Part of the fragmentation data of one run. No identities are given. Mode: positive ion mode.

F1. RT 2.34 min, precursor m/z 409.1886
(235.0821 100.0),(136.0638 88.9),(243.0993 88.9),(255.0785 88.9),(383.8541 85.2),(109.9912 81.5),(155.0686 81.5),(243.1364 81.5),(283.0602 81.5),(371.1956 81.5),(147.0447 77.8),(223.0677 77.8),(229.0701 77.8),(391.1963 77.8),(406.6706 77.8),(183.0671 70.4),(185.1524 70.4),(233.1230 70.4),(349.1813 70.4),(269.0841 66.7),(249.0411 59.3),(268.0760 55.6)

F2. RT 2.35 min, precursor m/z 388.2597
(371.2274 100.0),(207.1388 76.5),(133.0861 42.8),(177.1110 32.2),(372.2320 25.8),(208.1403 25.1),(149.0956 16.5),(135.1181 15.2),(189.1260 14.4),(163.1115 13.7),(221.1412 12.2),(373.2330 11.6),(327.2036 10.6),(225.1444 9.4),(147.1202 9.1),(134.0908 8.9),(265.1699 8.9),(137.1330 8.4),(118.0616 6.6),(127.9963 6.6),(220.8817 6.3),(267.1693 6.3)

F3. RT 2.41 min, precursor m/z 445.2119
(265.1433 100.0),(266.1473 12.8),(247.1316 11.0),(248.1414 7.3),(147.0817 7.2),(157.1046 5.7),(267.1454 5.4),(163.0745 4.8),(193.0800 4.8),(167.1060 4.6),(172.0875 4.0),(199.1112 4.0)

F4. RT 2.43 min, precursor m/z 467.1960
(467.1893 100.0),(267.1184 7.1),(287.1509 7.1),(221.0843 6.9),(253.1832 6.9),(449.2217 6.9),(328.1388 6.6),(396.1192 6.6),(148.9895 6.1),(168.0680 5.9),(184.0773 5.9),(235.0546 5.9),(249.0748 5.9),(460.2400 5.9),(237.0217 5.6),(371.1649 5.6),(269.1499 5.3),(287.0546 5.3),(305.8140 5.3),(349.0847 5.3),(121.0791 5.1),(160.9841 5.1)

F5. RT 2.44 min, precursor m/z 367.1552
(365.1352 100.0),(349.1401 11.8),(93.0451 9.9),(181.0846 8.9),(195.1139 8.6),(211.0998 7.3),(348.1418 7.3),(109.0674 7.0),(151.0936 7.0),(158.0437 7.0),(225.1034 7.0),(349.2519 7.0),(351.1382 7.0),(137.0818 6.7),(161.1128 6.7),(272.0344 6.7),(127.0556 6.4),(276.1091 6.4),(298.1477 6.4),(121.0441 6.1),(134.0540 6.1),(167.0694 6.1)

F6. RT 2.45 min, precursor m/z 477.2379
(101.0620 100.0),(137.0701 88.8),(217.0600 88.8),(175.0386 85.1),(206.0891 85.1),(457.2521 85.1),(183.1531 81.5),(267.1702 81.5),(277.1737 81.5),(292.0410 81.5),(123.0427 77.8),(265.1010 77.8),(395.1501 77.8),(95.0483 74.1),(166.0507 74.1),(241.0606 74.1),(317.1505 74.1),(335.1189 74.1),(182.0811 70.4),(183.1127 70.4),(217.0910 70.4),(224.0724 70.4)

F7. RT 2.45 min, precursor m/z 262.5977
(251.0866 100.0),(144.0885 46.2),(260.1008 40.0),(227.1232 37.5),(221.0560 35.0),(113.0565 33.7),(132.0838 33.7),(147.0825 31.2),(191.1046 31.2),(222.0592 31.2),(242.0803 31.2),(135.0802 30.0),(188.0583 30.0),(105.0697 28.8),(119.0824 28.8),(123.0802 27.5),(155.1056 27.5),(169.0824 27.5),(207.1015 27.5),(215.1328 27.5),(216.1529 27.5),(252.0929 27.5)

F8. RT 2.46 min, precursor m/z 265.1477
(265.1440 100.0),(193.0859 26.7),(111.0445 18.0),(229.1271 17.4),(213.1120 14.1),(187.1101 13.5),(158.0743 12.9),(147.0792 12.6),(211.1133 12.4),(119.0855 11.5),(159.0787 11.2),(105.0699 11.0),(209.1136 11.0),(247.1264 11.0),(251.0805 11.0),(171.0788 10.7),(219.1336 10.7),(175.0762 9.6),(231.1418 9.0),(163.1104 8.7),(129.0615 8.1),(199.1080 8.1)

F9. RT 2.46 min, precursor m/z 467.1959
(281.1362 100.0),(225.0704 45.8),(267.1474 42.4),(247.0861 40.7),(465.3120 37.3),(166.1249 35.6),(283.1432 35.6),(312.0969 35.6),(314.8813 35.6),(155.0734 33.9),(159.0800 33.9),(182.0810 33.9),(296.2110 33.9),(380.1273 33.9),(427.2514 33.9),(249.0809 32.2),(266.1507 32.2),(284.1983 32.2),(288.1198 32.2),(332.0975 32.2),(336.1642 32.2)

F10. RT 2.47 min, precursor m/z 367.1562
(365.1342 100.0),(349.1422 17.1),(121.0403 14.8),(207.0645 9.1),(305.1349 8.0),(197.0876 7.7),(149.0985 7.4),(122.0434 7.1),(287.0645 6.8),(230.9907 6.6),(93.0393 6.3),(277.0677 6.0),(113.0712 5.7),(293.0339 5.7),(300.0006 5.7),(326.3797 5.7),(333.1398 5.7),(131.0576 5.4),(147.0772 5.4),(221.0647 5.4),(279.1632 5.4),(282.9729 5.4)

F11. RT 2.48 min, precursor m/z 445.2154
(265.1432 100.0),(247.1339 40.4),(266.1468 11.6),(197.0904 10.4),(217.1214 9.5),(103.0523 9.2),(123.0801 9.2),(429.2329 9.2),(263.1477 8.3),(168.0910 8.0),(175.0685 7.6),(111.0439 7.3),(131.0712 7.3),(193.0871 7.3),(147.0470 7.0),(157.0994 7.0),(185.1333 7.0),(247.0924 7.0),(371.6742 7.0),(358.2069 6.7),(145.1031 6.4),(326.1632 6.4)

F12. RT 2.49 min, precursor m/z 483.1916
(137.0616 100.0),(107.0523 75.6),(194.0903 75.6),(440.8996 72.9),(394.6561 62.1),(167.0744 59.5),(192.1067 59.5),(316.1197 59.5),(419.1004 59.5),(198.0490 56.7),(203.0209 56.7),(249.1907 56.7),(279.0635 56.7),(297.1137 56.7),(299.1438 56.7),(383.2346 56.7),(400.7183 56.7),(206.1804 54.0),(250.0734 54.0),(255.0624 54.0),(265.1397 54.0),(278.1841 54.0)

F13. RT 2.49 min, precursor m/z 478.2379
(478.2333 100.0),(133.0506 25.1),(267.1604 25.1),(329.1525 23.9),(137.0599 21.5),(315.1170 20.2),(337.1017 19.6),(173.0913 19.0),(115.0352 16.0),(338.1122 16.0),(106.0713 14.7),(233.0530 14.7),(244.0827 14.7),(203.0719 14.1),(257.1100 14.1),(116.0396 13.5),(150.0785 13.5),(209.0910 13.5),(451.0770 13.5),(457.1822 13.5),(107.0466 12.9),(110.9775 12.9)

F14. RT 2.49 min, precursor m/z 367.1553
(365.1358 100.0),(349.1381 32.3),(350.1425 13.3),(207.0949 9.3),(121.0374 8.2),(232.1646 7.9),(306.1546 7.9),(121.0549 7.2),(218.9886 7.2),(243.0587 7.2),(352.1743 7.2),(91.0555 6.8),(133.0498 6.8),(186.1165 6.8),(207.0720 6.8),(211.0938 6.8),(225.1151 6.8),(229.1060 6.8),(237.9989 6.8),(305.1466 6.8),(348.1526 6.8),(348.2046 6.8)

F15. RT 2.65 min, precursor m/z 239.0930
(219.1003 100.0),(191.1071 39.1),(128.0592 38.1),(237.1121 30.5),(235.0819 23.8),(125.0644 21.9),(135.1209 21.9),(144.0560 21.9),(147.0567 21.9),(163.0758 21.9),(183.1020 21.9),(99.0435 21.0),(103.0524 21.0),(116.0602 21.0),(217.0863 21.0),(149.0136 20.0),(157.0704 20.0),(193.1277 20.0),(199.0183 20.0),(199.0660 20.0),(165.0891 19.0),(175.0754 19.0)

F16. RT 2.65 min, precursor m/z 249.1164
(249.1126 100.0),(141.0711 10.6),(187.0747 9.7),(128.0600 9.3),(191.0665 8.7),(231.1118 8.7),(115.0561 8.0),(219.1026 8.0),(189.0882 7.6),(221.1197 7.0),(170.0740 6.8),(160.0486 6.7),(161.0594 5.9),(204.0792 5.7),(220.1121 5.7),(100.9900 5.5),(155.0578 5.3),(159.0761 5.1),(116.0561 4.8),(181.0551 4.6),(185.1198 4.6),(105.0699 4.4)

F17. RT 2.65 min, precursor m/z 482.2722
(267.1548 100.0),(239.0882 36.6),(207.0989 35.5),(267.1195 34.4),(321.1355 31.2),(265.1406 27.9),(263.1300 26.9),(326.0567 24.7),(439.2481 23.6),(192.0819 22.6),(289.1298 22.6),(250.1238 21.5),(280.0110 21.5),(283.0901 21.5),(133.0636 20.4),(165.0556 20.4),(271.2871 20.4),(319.1825 20.4),(438.1571 20.4),(268.1614 16.1)

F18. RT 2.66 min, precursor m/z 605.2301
(290.0467 100.0),(267.1222 91.2),(98.9723 76.4),(265.0847 76.4),(321.1258 73.5),(467.1151 73.5),(268.1272 70.6),(272.0014 70.6),(602.9536 70.6),(324.0851 67.6),(127.0779 64.7),(203.1371 64.7),(281.1166 64.7),(365.1869 64.7),(366.1411 64.7),(503.7908 64.7),(569.2737 64.7),(602.2124 64.7),(171.0685 61.8),(199.0668 61.8),(250.1184 61.8),(312.1708 61.8)

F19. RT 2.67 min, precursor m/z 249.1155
(249.1118 100.0),(189.0913 12.8),(187.0761 9.4),(221.1193 8.9),(145.0627 6.9),(128.0633 6.8),(204.0770 6.8),(231.0999 6.2),(159.0800 5.7),(216.0790 5.7),(171.0410 5.4),(221.0768 5.4),(199.0782 5.2),(190.0663 5.1),(141.0724 4.9),(115.0566 4.3),(247.0998 4.3),(109.0612 4.2),(166.0252 4.2),(107.0894 4.0),(175.0749 4.0),(176.0476 4.0)

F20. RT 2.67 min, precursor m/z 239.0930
(239.0898 100.0),(189.0897 12.4),(237.1136 6.3),(151.0399 5.9),(219.1034 5.1),(131.0851 4.9),(166.1303 4.9),(157.0730 4.7),(162.0707 4.7),(191.1085 4.7),(127.1094 4.5),(128.0638 4.5),(158.0863 4.5),(159.0426 4.5),(103.0545 4.3),(192.0766 4.3),(115.0524 4.1),(137.0632 4.1),(222.1097 4.1),(121.0682 3.9),(122.0656 3.9),(125.0577 3.9)

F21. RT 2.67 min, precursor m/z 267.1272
(249.1129 100.0),(265.1389 16.7),(115.0549 13.6),(128.0642 11.9),(116.0628 9.1),(144.0528 8.7),(171.0408 8.7),(250.1146 8.1),(187.0753 7.6),(221.1191 7.6),(231.1023 7.6),(216.0783 7.0),(249.1506 6.1),(248.1157 5.3),(100.0513 5.1),(105.0708 5.1),(238.1219 5.1),(91.0529 4.9),(131.0896 4.9),(141.0688 4.9),(151.0814 4.9),(192.1097 4.9)

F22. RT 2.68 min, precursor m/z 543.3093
(507.4930 100.0),(437.2375 97.0),(173.0794 89.4),(349.1864 81.8),(305.1593 72.7),(287.1537 71.2),(111.0435 65.1),(167.0666 63.6),(181.0467 63.6),(229.9256 63.6),(343.1021 62.1),(155.0702 59.1),(133.0850 56.0),(177.1149 56.0),(393.2203 54.5),(99.0435 50.0),(220.1053 50.0),(161.0558 48.5),(499.2723 48.5),(261.1355 47.0),(455.2543 47.0),(490.2155 47.0)

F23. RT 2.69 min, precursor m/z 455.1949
(239.0893 100.0),(240.0917 12.2),(167.0695 10.2),(252.0868 7.9),(304.0990 7.9),(455.2012 7.3),(110.9965 7.0),(241.1024 7.0),(330.6612 6.4),(298.0894 6.1),(403.6573 6.1),(106.0386 5.8),(145.0985 5.8),(259.1592 5.8),(423.2382 5.8),(251.1249 5.5),(303.0461 5.5),(363.1574 5.5),(331.1145 5.0)

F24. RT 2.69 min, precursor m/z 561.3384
(543.3018 100.0),(544.3029 21.7),(561.3300 13.2),(133.0853 11.0),(305.1605 7.6),(177.1117 7.4),(349.1830 6.6),(499.2722 5.1),(545.3068 4.4)

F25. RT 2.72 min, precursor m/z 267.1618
(265.1377 100.0),(265.1060 63.4),(111.0425 44.2),(145.1080 44.2),(222.1096 44.2),(109.0644 42.3),(221.1004 42.3),(233.1959 42.3),(109.1006 40.4),(203.1004 40.4),(102.0699 38.5),(115.0396 38.5),(209.0797 38.5),(225.0915 38.5),(91.0556 36.5),(125.1312 36.5),(175.1518 36.5),(187.1495 36.5),(250.1075 32.7),(251.1317 32.7)

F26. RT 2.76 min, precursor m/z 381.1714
(363.1547 100.0),(121.0386 26.0),(379.2122 23.1),(379.1726 18.6),(319.1674 17.8),(364.1661 16.5),(171.0763 12.8),(227.0913 12.0),(141.1218 11.2),(295.1339 11.2),(97.1042 10.7),(173.0635 10.3),(286.6841 10.3),(303.0353 9.9),(343.1591 9.9),(167.0668 9.5),(263.0817 9.5),(278.2008 9.5),(334.1443 9.5),(301.1524 9.1),(321.1392 9.1),(339.1345 9.1)

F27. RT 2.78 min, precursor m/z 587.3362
(587.3274 100.0),(177.1134 24.2),(133.0864 23.8),(155.0708 15.0),(305.1587 14.3),(393.2109 10.7),(499.2675 10.3),(239.1467 9.9),(349.1860 8.1),(195.1188 7.9),(151.0966 6.7),(199.0961 6.7),(283.1704 6.7),(134.0862 6.3),(173.0777 6.1),(331.1742 6.0),(261.1381 5.8),(455.2458 5.8),(244.1311 5.4),(306.1632 5.4),(544.3038 5.4),(111.0452 5.2)

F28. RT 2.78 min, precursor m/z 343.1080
(181.0490 100.0),(199.0605 21.4),(325.0930 13.8),(163.0741 12.2),(182.0526 12.0),(153.0533 9.6),(105.0324 9.0),(108.0206 7.7),(326.0916 7.3),(127.0399 7.1),(132.1022 5.1),(191.0667 5.1),(341.1853 5.1),(202.1128 4.9),(213.1657 4.9),(269.0618 4.9),(181.9498 4.7),(154.0601 4.5),(267.1541 4.5),(341.2779 4.5),(97.0259 4.3),(113.0586 4.3)

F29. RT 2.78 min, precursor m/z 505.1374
(505.1331 100.0),(213.1811 9.3),(502.9615 8.7),(243.0280 8.1),(177.1175 7.5),(323.0411 7.5),(149.0963 7.2),(133.0499 6.9),(237.0064 6.9),(502.1290 6.9),(328.1568 6.6),(340.1972 6.6),(115.0524 6.3),(221.1410 6.3),(347.1002 6.3),(181.0511 6.0),(201.1529 6.0),(247.1551 6.0),(430.0963 6.0),(445.3279 6.0),(465.1109 6.0),(121.1010 5.7)

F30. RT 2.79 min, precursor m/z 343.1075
(181.0499 100.0),(325.0907 21.1),(182.0519 17.5),(199.0599 17.1),(163.0761 16.4),(155.0707 9.3),(105.0336 5.5),(341.1960 5.4),(140.0479 5.0),(343.1035 4.5)

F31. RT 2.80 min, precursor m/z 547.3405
(133.0857 100.0),(177.1108 91.7),(221.1362 56.8),(545.2010 50.5),(309.1912 25.7),(265.1628 25.2),(415.2482 21.4),(178.1165 19.9),(327.1984 19.9),(117.0915 18.9),(353.2135 18.0),(219.1271 16.0),(267.1844 15.0),(459.2826 14.6),(413.0946 13.1),(171.0867 12.6),(230.0792 12.1),(360.2684 12.1),(438.1989 12.1),(436.7601 11.7),(442.1167 11.7),(174.8756 11.2)

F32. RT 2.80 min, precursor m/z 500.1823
(181.0495 100.0),(343.1016 24.1),(182.0555 23.8),(199.0585 18.3),(325.0894 12.0),(138.0307 11.5),(140.0476 9.0),(175.0439 8.0),(344.0968 8.0),(119.9289 6.0),(123.0427 6.0),(326.1014 6.0),(432.0986 6.0),(120.0792 5.8),(155.0587 5.8),(247.0957 5.8),(420.1230 5.5),(424.0974 5.5),(98.9763 5.3),(101.0620 5.3),(121.0419 5.3),(129.1053 5.3)

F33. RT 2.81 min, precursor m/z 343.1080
(181.0493 100.0),(163.0750 32.3),(325.0921 24.5),(199.0597 21.0),(105.0331 17.7),(182.0507 15.1),(343.1044 13.5),(341.1927 9.2),(341.1531 6.8),(127.0366 6.2),(283.1546 5.4),(155.0686 5.3),(219.0182 5.3),(145.0478 5.1),(326.0945 5.0),(241.0638 4.5),(97.0264 4.3),(267.0891 4.3),(183.0598 4.0)

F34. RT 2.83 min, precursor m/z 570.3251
(570.3194 100.0),(361.1668 64.1),(362.1766 19.7),(237.1155 18.7),(189.0914 18.2),(126.0647 14.7),(567.3542 14.7),(307.1531 14.1),(165.1118 13.6),(239.0891 13.6),(455.1356 13.1),(353.0331 12.6),(137.0584 12.1),(181.0525 12.1),(287.1522 12.1),(465.2178 12.1),(476.2908 12.1),(220.1022 11.6),(290.1754 11.6),(343.0908 11.6),(167.0719 11.1),(224.0932 11.1)

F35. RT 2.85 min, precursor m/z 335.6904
(327.1701 100.0),(316.1834 62.1),(327.6678 44.7),(133.0860 43.9),(189.0465 25.0),(185.1125 22.7),(216.0856 22.7),(186.0867 19.7),(252.1317 19.7),(217.1028 18.2),(324.0994 17.4),(328.1673 17.4),(328.6898 17.4),(107.0584 16.7),(125.0977 16.7),(284.0509 16.7),(291.1244 16.7),(316.6851 16.7),(139.1096 15.9),(161.1244 15.9),(167.0719 15.9),(233.0648 15.9)

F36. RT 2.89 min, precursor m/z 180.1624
(163.1326 100.0),(107.0707 76.0),(154.0746 34.8),(145.0156 15.4),(126.0430 14.6),(128.0599 13.4),(163.0265 13.4),(147.0365 11.5),(175.0658 11.3),(119.0546 8.7),(101.0956 7.9),(129.0232 6.8),(157.0504 6.7),(145.1229 6.0),(113.0290 5.8),(119.0864 5.8),(169.1030 5.5),(132.0724 4.8),(118.0421 4.6),(120.0508 4.6),(141.0662 4.5),(151.0763 4.5)

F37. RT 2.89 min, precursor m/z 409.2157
(247.0840 100.0),(265.0945 38.4),(363.2047 16.7),(175.0622 14.3),(237.0889 13.3),(248.0896 13.3),(249.1139 13.3),(149.0475 12.6),(131.0365 11.2),(227.1371 10.9),(322.1470 10.9),(256.1050 9.9),(113.0283 9.2),(193.0721 9.2),(351.1752 8.8),(147.0133 8.5),(330.0393 8.5),(105.0723 8.2),(111.0089 7.8),(187.8756 7.8),(201.8301 7.8),(231.0633 7.8)

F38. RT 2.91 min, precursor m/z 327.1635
(163.1339 100.0),(163.0760 66.5),(137.0592 65.6),(107.0702 28.4),(295.1333 22.0),(122.0351 18.9),(203.1052 16.9),(164.0768 12.4),(164.1388 11.8),(285.2808 11.8),(103.0544 11.3),(133.0646 11.0),(152.0775 10.4),(303.2878 10.4),(131.0490 10.1),(138.0660 10.1),(145.0672 10.1),(175.0754 9.6),(325.2013 9.0),(130.0898 8.7),(189.0971 8.5),(111.8652 7.6)

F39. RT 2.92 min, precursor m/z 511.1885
(267.1568 100.0),(181.0501 20.6),(268.1604 18.2),(343.1016 6.2),(345.1027 4.7),(344.0988 4.4)

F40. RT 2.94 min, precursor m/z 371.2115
(133.1011 100.0),(191.1429 58.8),(209.1525 42.5),(137.0957 34.9),(121.1040 21.4),(119.0889 14.1),(210.1617 13.8),(118.0768 13.2),(105.0699 12.9),(109.0654 12.9),(115.0545 12.6),(369.2196 11.6),(107.0483 11.0),(209.1165 9.4),(163.1464 8.8),(199.1027 8.2),(252.2005 8.2),(274.0747 7.9),(97.0612 7.6),(319.1935 7.6),(252.9809 7.2),(107.0894 6.9)

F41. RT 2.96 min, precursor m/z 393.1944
(310.0773 100.0),(371.7052 86.7),(329.0973 83.4),(173.0243 80.0),(342.1103 76.7),(313.1235 73.3),(223.0765 70.0),(351.1865 70.0),(391.2473 70.0),(170.0558 66.7),(171.0893 66.7),(209.0648 66.7),(215.0465 66.7),(238.1831 66.7),(280.0676 66.7),(342.2316 66.7),(350.1701 66.7),(233.1175 63.4),(362.1273 63.4),(368.1602 63.4),(391.2092 60.0),(355.1581 43.3)

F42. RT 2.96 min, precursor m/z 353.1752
(353.1704 100.0),(335.1592 60.6),(121.0394 53.6),(336.1600 18.8),(351.1817 15.2),(93.0457 10.3),(105.0689 8.9),(177.0513 8.5),(272.1326 8.5),(138.1032 8.2),(228.0300 8.2),(335.2173 8.2),(268.0810 7.4),(167.0797 7.1),(206.0891 7.1),(153.0893 6.7),(228.1171 6.7),(235.0637 6.7),(293.2042 6.7),(307.0773 6.7),(333.1238 6.7),(333.1746 6.7)

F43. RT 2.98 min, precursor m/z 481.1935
(137.0594 100.0),(297.1127 40.5),(285.1107 34.8),(433.1532 27.5),(421.1605 27.1),(122.0344 24.3),(138.0629 21.5),(194.0715 21.5),(451.1655 21.1),(222.0685 19.4),(309.1104 17.4),(422.1637 15.8),(139.0652 15.4),(277.0890 15.0),(227.0672 13.0),(327.1207 12.1),(331.0982 10.5),(139.0345 10.1),(197.0960 10.1),(250.0684 10.1),(291.0699 10.1),(315.1222 10.1)

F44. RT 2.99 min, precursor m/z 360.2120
(360.2085 100.0),(163.0742 40.8),(219.1228 39.5),(133.0846 29.2),(241.1355 27.9),(263.1494 22.0),(285.1604 21.8),(175.0954 21.5),(197.1113 19.1),(155.0721 17.0),(283.1712 13.3),(207.1243 13.0),(131.0673 12.2),(129.0560 11.9),(177.1110 11.9),(239.1533 11.9),(327.1978 11.1),(265.1667 10.3),(340.2115 10.3),(164.0811 9.0),(195.1233 8.8),(221.1432 8.8)

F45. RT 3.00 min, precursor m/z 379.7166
(371.1975 100.0),(248.1387 69.2),(371.6981 31.3),(360.7086 13.6),(372.1989 13.2),(274.1348 12.4),(305.1603 11.7),(368.7177 11.7),(360.2099 11.3),(296.1534 11.2),(133.0852 10.6),(230.1126 9.8),(369.2247 9.0),(241.1338 8.3),(349.1837 6.9),(252.1281 6.4),(219.1148 5.9),(369.7263 5.9),(249.1417 5.5),(186.0828 5.4),(347.1716 5.4),(177.1134 5.3)

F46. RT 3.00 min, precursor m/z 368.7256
(360.2059 100.0),(360.7097 40.4),(367.2116 27.3),(241.1375 18.6),(366.1404 17.8),(263.1491 17.6),(261.1293 14.7),(133.0865 13.5),(230.1135 12.0),(296.1574 10.8),(236.1411 10.1),(131.0698 8.7),(239.1560 8.7),(360.0567 8.7),(285.1578 8.1),(265.1396 7.7),(361.2057 7.2),(186.0840 6.6),(287.1456 6.6),(197.1155 6.2),(316.1835 6.2),(367.1736 6.2)

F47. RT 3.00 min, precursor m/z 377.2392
(371.1966 100.0),(360.2039 62.3),(248.1385 60.9),(193.0847 23.3),(360.7060 21.9),(368.7208 21.7),(221.1175 17.6),(371.6994 16.4),(177.0895 14.6),(274.1396 13.7),(133.0859 12.5),(369.2201 8.8),(372.2023 8.5),(194.0859 7.8),(305.1504 7.3),(241.1300 6.7),(369.7180 6.7),(285.1643 6.4),(349.1493 6.4),(219.1208 6.2),(296.1514 6.2),(349.1797 6.1)

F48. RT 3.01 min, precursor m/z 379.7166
(371.1988 100.0),(248.1383 50.5),(371.7006 38.3),(360.2037 27.2),(368.7189 23.0),(379.7117 22.8),(372.2035 15.1),(274.1395 14.3),(360.7116 11.1),(369.2219 9.8),(372.7063 9.2),(230.1176 9.0),(347.1620 8.5),(207.0549 7.9),(305.1552 7.9),(349.1765 7.9),(361.2095 7.2),(296.1530 6.9),(318.1639 6.8),(253.1272 6.6),(111.0460 6.1),(189.1124 5.6)

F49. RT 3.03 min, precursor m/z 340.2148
(133.0856 100.0),(177.1116 93.0),(221.1392 53.2),(155.0988 37.1),(338.1944 29.9),(199.1254 29.8),(338.1100 19.9),(243.1498 14.5),(265.1643 14.5),(163.0752 13.4),(102.0667 11.7),(124.0807 10.1),(175.0953 9.5),(134.0892 8.6),(164.1045 8.4),(146.0922 8.0),(111.0718 7.4),(239.1502 6.6),(309.1900 6.2),(318.1964 6.1),(171.1011 5.9),(131.0717 5.8)

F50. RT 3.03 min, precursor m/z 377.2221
(189.1121 100.0),(171.1020 79.9),(125.0968 17.6),(172.1055 13.8),(190.1161 12.5),(97.0989 6.3),(143.1045 5.2),(98.1040 4.9),(153.0881 4.5)

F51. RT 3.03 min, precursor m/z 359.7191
(351.2002 100.0),(340.2094 40.7),(163.0762 39.6),(351.7024 39.4),(177.1129 18.8),(340.7097 18.7),(352.2026 17.3),(348.7228 16.5),(133.0853 15.8),(349.2246 13.6),(210.1156 10.5),(342.2296 9.2),(144.0761 8.3),(232.1267 8.1),(188.1030 7.6),(163.1100 6.8),(166.0900 6.6),(243.1551 6.6),(254.1433 6.1),(326.2328 5.9),(359.7151 5.9),(273.1290 5.6)

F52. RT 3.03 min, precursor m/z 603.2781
(415.1630 100.0),(245.0688 63.2),(227.0593 41.1),(416.1663 24.1),(209.0479 21.2),(263.0814 18.7),(433.1697 11.8),(417.1697 8.7),(246.0754 5.8),(281.0898 5.7),(228.0620 5.4),(205.0886 4.6),(264.0801 4.5)

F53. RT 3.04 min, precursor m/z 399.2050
(211.0948 100.0),(212.0968 11.3),(383.1603 8.6),(213.1021 5.3),(397.1297 4.6)

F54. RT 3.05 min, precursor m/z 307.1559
(305.1373 100.0),(250.0924 90.3),(119.0899 87.1),(128.9676 74.2),(263.1817 74.2),(215.0961 67.7),(265.0945 67.7),(288.2921 67.7),(129.0556 64.5),(177.0884 64.5),(192.1040 64.5),(175.1044 61.3),(193.1194 61.3),(205.0943 61.3),(251.0428 61.3),(252.1687 61.3),(264.0629 61.3),(269.1104 61.3),(247.0798 58.0)

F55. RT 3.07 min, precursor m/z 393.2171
(382.2209 100.0),(391.2332 63.1),(382.7209 60.2),(133.0866 47.6),(252.1299 45.7),(177.1126 27.8),(219.1225 26.5),(230.1139 25.7),(383.2252 21.4),(305.1599 19.5),(296.1515 19.0),(318.1634 18.5),(338.1980 17.4),(263.1578 17.1),(241.1354 16.9),(274.1417 16.9),(243.1194 15.8),(349.1831 15.8),(315.6914 15.5),(208.1006 15.2),(390.7318 14.7),(99.0442 14.4)

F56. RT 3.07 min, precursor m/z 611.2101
(303.0855 100.0),(465.1389 19.1),(265.1425 12.9),(301.0666 12.6),(147.0656 12.1),(153.0169 11.5),(154.0206 11.2),(345.1007 10.4),(413.1240 10.1),(304.0925 9.8),(177.0547 9.6),(287.0505 9.3),(463.1255 9.3),(281.0667 8.7),(449.1436 8.7),(123.0460 8.4),(286.0456 8.1),(148.0687 7.9),(608.3407 7.9),(125.0177 7.6),(171.0332 7.6),(577.7537 7.3)

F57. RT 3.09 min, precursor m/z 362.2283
(177.1116 100.0),(133.0855 88.3),(155.0981 48.2),(163.0751 44.2),(199.1250 43.8),(221.1378 42.8),(243.1514 21.4),(265.1651 15.1),(124.0801 13.2),(340.2060 13.2),(343.1498 13.2),(287.1810 13.0),(105.0339 11.3),(309.1906 10.3),(318.2012 9.9),(296.1880 9.4),(340.7104 9.0),(266.1636 8.8),(117.0914 8.6),(208.1347 8.4),(283.1729 8.2),(352.7043 8.2)

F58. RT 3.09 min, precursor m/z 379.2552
(373.2129 100.0),(362.2204 60.4),(370.7341 36.4),(362.7219 31.7),(371.2329 24.4),(133.0873 21.3),(373.7183 20.9),(254.1431 18.7),(232.1312 17.5),(363.2200 11.8),(188.1023 9.4),(276.1558 8.7),(374.2166 8.0),(265.1649 7.9),(359.1874 7.0),(241.1333 6.4),(199.1234 5.8),(307.1771 5.8),(263.1460 5.6),(261.1367 5.4),(298.1645 5.4),(371.1983 4.7)

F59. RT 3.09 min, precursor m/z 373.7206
(211.1659 100.0),(133.0847 94.3),(210.1138 93.6),(177.1127 90.0),(188.1047 74.3),(362.7209 72.8),(144.0781 55.0),(166.0887 45.7),(254.1417 37.9),(363.2244 37.9),(362.2261 35.7),(221.1350 35.0),(193.1552 31.4),(131.0719 30.0),(371.2408 28.6),(371.7466 28.6),(276.1517 26.4),(212.1707 25.7),(134.0883 24.3),(310.1926 24.3),(265.1658 22.9),(351.2022 22.1)

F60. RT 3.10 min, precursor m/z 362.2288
(326.2325 100.0),(163.0751 60.5),(199.1250 41.8),(133.0866 38.9),(221.1379 37.8),(155.0984 35.8),(177.1130 30.7),(324.2220 27.0),(327.2344 25.6),(344.2393 21.6),(360.2420 21.3),(124.0799 20.2),(360.2000 19.3),(164.0798 16.5),(308.2214 16.5),(243.1525 15.9),(134.0889 15.6),(233.1867 14.8),(215.1725 13.9),(102.0664 13.4),(251.1983 13.1),(200.1304 12.8)

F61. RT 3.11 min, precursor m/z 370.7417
(362.2226 100.0),(221.1383 33.1),(362.7221 28.2),(243.1534 25.8),(133.0841 24.6),(177.1123 23.4),(178.1189 22.2),(210.1183 20.6),(188.0975 20.2),(299.1540 16.9),(199.1213 16.5),(232.1304 16.5),(370.7401 16.5),(219.1238 13.3),(286.1623 12.1),(368.2124 11.7),(351.1915 11.3),(329.1728 10.5),(149.1349 10.1),(359.2535 10.1),(342.1063 9.7),(114.0521 9.3)

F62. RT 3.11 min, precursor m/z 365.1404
(326.2324 100.0),(327.2324 64.8),(252.2023 33.5),(233.1889 32.4),(309.2231 25.3),(251.2032 23.1),(308.2185 22.5),(270.2097 21.4),(215.1797 19.8),(281.2251 18.7),(234.1931 18.1),(280.2291 17.6),(109.1005 17.0),(363.1819 15.9),(185.1007 14.3),(312.2092 14.3),(110.1048 13.7),(134.0860 13.7),(268.1914 13.2),(342.1173 13.2),(147.0397 12.6),(157.1026 12.6)

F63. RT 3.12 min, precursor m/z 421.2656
(415.2231 100.0),(412.7464 59.4),(413.2469 31.4),(404.7350 29.3),(415.7260 28.2),(404.2326 27.9),(421.2617 19.7),(133.0854 12.8),(296.1520 11.7),(416.2285 10.8),(252.1263 9.9),(405.2390 9.7),(413.7461 9.2),(393.2126 6.6),(414.2445 6.5),(318.1718 5.6),(391.1925 5.1),(230.1122 5.0),(318.6617 4.7),(99.0430 4.4),(360.2088 4.2)

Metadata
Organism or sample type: Homo sapiens
Mass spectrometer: maXis
Study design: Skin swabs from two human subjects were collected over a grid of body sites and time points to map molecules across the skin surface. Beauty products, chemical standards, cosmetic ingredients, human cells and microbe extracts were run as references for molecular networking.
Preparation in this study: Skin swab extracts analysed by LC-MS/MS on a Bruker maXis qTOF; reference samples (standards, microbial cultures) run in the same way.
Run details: material: skin swab
Data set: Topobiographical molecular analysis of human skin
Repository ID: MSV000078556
